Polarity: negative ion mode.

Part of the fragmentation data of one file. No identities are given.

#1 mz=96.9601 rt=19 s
78.9589  349
96.9601  1000

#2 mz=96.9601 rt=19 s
78.9590  331
96.9602  1000

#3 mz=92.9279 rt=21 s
92.9281  1000

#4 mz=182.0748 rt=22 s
168.0335  1000
182.0748  507

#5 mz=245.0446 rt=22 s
61.9880  1000
78.9589  20
168.0337  32
245.0436  18

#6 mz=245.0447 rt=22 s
61.9881  1000
168.0337  40
176.9104  18
245.0435  32

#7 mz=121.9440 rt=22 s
119.9470  1000
121.9441  365

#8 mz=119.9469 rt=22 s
61.9880  1000
119.9470  19

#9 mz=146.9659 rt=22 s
59.0135  275
61.9880  1000

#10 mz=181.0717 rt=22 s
168.0335  110
181.0717  1000

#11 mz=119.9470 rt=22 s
92.9280  393
94.9250  259
96.9221  45
119.9470  1000

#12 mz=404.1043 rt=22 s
61.9880  1000
404.1049  72

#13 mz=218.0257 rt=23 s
133.0145  261
168.0338  1000

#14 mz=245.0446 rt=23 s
61.9880  1000
168.0336  37
176.9124  20
245.0436  29

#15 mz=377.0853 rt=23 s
341.1075  131
377.0859  1000

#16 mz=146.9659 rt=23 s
61.9881  1000
146.9661  16

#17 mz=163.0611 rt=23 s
163.0612  1000

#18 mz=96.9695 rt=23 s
78.9590  1000
79.9573  100

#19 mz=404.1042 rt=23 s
61.9881  1000
404.1045  73

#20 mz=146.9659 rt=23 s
119.9471  178
121.9441  59
146.9660  1000

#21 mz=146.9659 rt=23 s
61.9881  1000
146.9660  10

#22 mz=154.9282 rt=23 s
154.9283  1000

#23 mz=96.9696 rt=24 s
78.9590  1000
79.9573  26
96.9696  153

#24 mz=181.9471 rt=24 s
96.9695  1000
181.9471  284

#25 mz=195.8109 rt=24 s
195.8110  1000

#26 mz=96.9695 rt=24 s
96.9695  1000

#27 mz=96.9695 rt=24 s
78.9589  1000

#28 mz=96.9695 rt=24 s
78.9589  1000

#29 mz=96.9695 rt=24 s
78.9590  1000

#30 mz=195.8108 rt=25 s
110.9759  65
160.8423  932
195.8111  1000
